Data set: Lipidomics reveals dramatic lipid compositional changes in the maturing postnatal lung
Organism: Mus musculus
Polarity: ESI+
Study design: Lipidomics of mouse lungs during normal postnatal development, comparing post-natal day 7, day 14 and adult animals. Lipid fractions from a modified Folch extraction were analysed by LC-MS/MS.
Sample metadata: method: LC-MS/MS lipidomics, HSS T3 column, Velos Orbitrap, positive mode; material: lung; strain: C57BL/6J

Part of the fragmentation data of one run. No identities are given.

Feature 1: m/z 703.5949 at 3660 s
m/e,relative abundance
183.9950,100
206.9424,3
267.0052,4
339.2960,5
340.2848,6
341.0687,3
364.2393,22
365.3325,18
384.3029,3
391.3849,2
401.0764,2
643.5979,6
685.5635,23
686.5916,5

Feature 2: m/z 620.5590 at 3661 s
m/e,relative abundance
184.0293,2
339.3508,6
511.4905,3
528.7401,2
529.5959,21
547.4642,13
590.6261,3
602.5801,100
603.5775,47

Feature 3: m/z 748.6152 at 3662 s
m/e,relative abundance
184.0069,100
185.0111,4
364.2313,12
385.2365,5
426.4349,8
607.5836,31
730.5059,4

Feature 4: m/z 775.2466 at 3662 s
m/e,relative abundance
184.0359,100
184.9136,14
237.0343,91
238.0094,45
311.0504,12
355.1466,8
356.0641,9
371.0447,12
372.1201,10
430.1431,7
496.2938,14
633.7218,19
634.5988,21
756.4138,17

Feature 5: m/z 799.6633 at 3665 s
m/e,relative abundance
184.0218,100
185.0303,13
631.6581,2
659.6641,9
741.5901,2
782.6831,21

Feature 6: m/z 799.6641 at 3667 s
m/e,relative abundance
183.9937,100
184.9705,2
630.6450,3
658.5710,14
739.5798,4
740.6234,3
781.6716,17

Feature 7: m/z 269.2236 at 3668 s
m/e,relative abundance
131.1552,19
145.0470,13
147.1446,9
157.0553,37
171.0895,78
173.1166,19
185.1016,82
187.1069,29
199.1265,100
201.1250,53
213.1421,56
227.1132,44
241.1633,25
251.1959,20

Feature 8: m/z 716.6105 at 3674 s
m/e,relative abundance
184.0270,9
378.3928,4
391.3259,3
415.1626,4
417.0877,3
426.5098,4
491.1781,4
575.6320,23
653.2268,4
671.6423,5
681.6964,17
698.5851,12
699.6448,100
707.1235,3

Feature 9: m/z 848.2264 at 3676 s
m/e,relative abundance
163.0607,2
184.0716,28
223.0623,4
237.0773,100
238.0781,34
311.0951,4
312.0957,3
355.0657,3

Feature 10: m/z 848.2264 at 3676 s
m/e,relative abundance
183.9995,13
207.0573,7
236.9912,100
237.9936,42
311.0291,13
355.1121,9
356.0953,9
371.1442,11
372.0864,7
445.1696,7
446.1315,10
707.6473,17
708.6685,17
789.7134,10

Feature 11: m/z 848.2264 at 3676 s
m/e,relative abundance
184.0765,6
206.9784,9
237.0066,100
311.0028,15
340.9958,4
354.9977,12
371.0507,11
385.0697,5
429.0714,10
445.0345,9
459.0912,5
533.1646,4
707.6069,12
788.5564,14

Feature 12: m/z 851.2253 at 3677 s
m/e,relative abundance
184.0717,78
185.0750,4
223.0621,3
237.0773,100
238.0780,42
239.0736,28
240.0756,9
311.0954,3
312.0975,3
313.0962,3
611.0953,3
668.5915,2

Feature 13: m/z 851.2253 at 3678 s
m/e,relative abundance
184.0347,25
207.0233,9
237.0847,78
237.9779,48
239.0856,41
240.0460,10
311.1340,8
312.0944,10
357.0018,8
372.1396,8
430.1595,8
709.6273,53
710.5912,100
792.5270,29

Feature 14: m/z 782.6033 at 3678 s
m/e,relative abundance
95.0850,3
109.1005,2
124.9990,3
146.9806,3
184.0719,100
266.2823,3
364.2587,4
390.2743,2
393.3336,12
419.3491,21
599.4960,2
641.5831,3

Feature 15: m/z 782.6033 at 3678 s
m/e,relative abundance
184.0280,11
266.3301,2
364.2326,36
388.2369,3
390.2431,26
392.2929,3
393.3056,12
419.3348,20
421.3806,3
446.2955,3
641.5614,100
642.2997,4
723.4878,8
764.5916,12

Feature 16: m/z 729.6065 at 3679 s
m/e,relative abundance
184.0218,52
337.3048,29
339.2844,20
390.3067,18
391.3051,22
407.3190,30
408.3210,41
409.3703,44
410.3965,50
588.5531,17
670.4702,98
711.7211,47
712.5696,100
720.3210,27

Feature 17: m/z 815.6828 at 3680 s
m/e,relative abundance
184.0108,100
185.0152,22
186.0535,9
796.9146,3
797.7180,25

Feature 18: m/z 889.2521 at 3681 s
m/e,relative abundance
146.9805,66
184.0716,100
185.0747,11
208.8426,4
301.1653,4
421.1259,4
454.1118,4
519.7268,5
683.5930,10
684.5930,15
705.5731,41
706.5778,40
829.5710,7
830.5706,10

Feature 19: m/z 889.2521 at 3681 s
m/e,relative abundance
184.0794,5
705.5754,19
706.5995,14
829.5861,100
830.5864,61
870.7048,3
871.7404,4

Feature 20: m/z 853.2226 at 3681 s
m/e,relative abundance
124.9979,3
130.0053,2
184.0718,100
185.0754,9
223.0650,4
237.0775,88
238.0782,57
239.0741,66
240.0747,25
241.0708,4
313.0912,3
359.8671,3
360.0227,2
558.3266,3

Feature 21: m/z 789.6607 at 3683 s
m/e,relative abundance
124.9989,3
184.0718,100
185.0753,26
186.0760,14

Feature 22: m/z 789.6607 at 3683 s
m/e,relative abundance
184.0025,100
184.9797,28
186.0344,16
187.1099,2
605.5358,38
649.6603,4
772.7700,19
773.6932,4

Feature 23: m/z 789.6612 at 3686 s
m/e,relative abundance
184.0160,100
184.9948,21
186.0983,8
771.6982,18

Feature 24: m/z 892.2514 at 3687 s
m/e,relative abundance
184.0010,100
185.0108,13
262.1110,3
311.1844,2
504.7162,2
605.5894,3
707.6283,20
708.4626,3
810.5980,4
815.1097,6
832.6510,16
833.6787,7
873.7543,4
874.6809,3

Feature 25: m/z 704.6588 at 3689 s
m/e,relative abundance
183.9814,100
407.2492,11
408.2734,16
409.3392,14
410.2925,11
488.4220,9
490.4325,10
518.4907,15
600.5636,12
629.6664,24
647.5988,33
670.4999,12
687.5524,9
688.5531,96

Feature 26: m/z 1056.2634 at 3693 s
m/e,relative abundance
250.8521,13
266.9332,31
280.9983,41
324.9690,15
340.9152,42
355.0074,100
371.0463,93
415.0815,7
429.0762,46
445.0611,82
503.1195,19
519.0889,30
748.5594,9
1038.0908,11

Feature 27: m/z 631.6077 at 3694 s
m/e,relative abundance
262.2093,13
263.2156,22
264.2356,22
265.2473,18
266.2336,10
267.2106,3
282.3224,2
575.5531,2
600.6169,5
601.6217,11
611.6529,5
612.6476,32
613.6092,100
614.7084,5

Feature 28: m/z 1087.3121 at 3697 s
m/e,relative abundance
281.0427,26
283.2437,9
341.1048,13
355.0552,52
356.0423,28
357.1107,24
429.0474,40
431.1221,21
503.1313,14
504.1205,15
505.1633,15
1037.8112,9
1039.0782,100
1053.3608,44

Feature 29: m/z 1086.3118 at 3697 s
m/e,relative abundance
266.9998,13
281.0237,28
341.0094,26
355.0374,98
371.1395,22
429.1585,64
445.1868,19
503.1050,60
577.1003,18
799.1741,7
1035.7859,9
1037.1709,100
1051.2705,49
1068.1251,7

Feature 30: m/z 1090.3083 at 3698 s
m/e,relative abundance
281.0654,12
342.7879,11
355.1359,23
356.0446,18
357.1182,23
358.0998,12
429.0504,12
430.0638,20
432.0728,10
447.0962,10
504.2488,16
505.2031,22
1041.1260,100
1055.4375,10
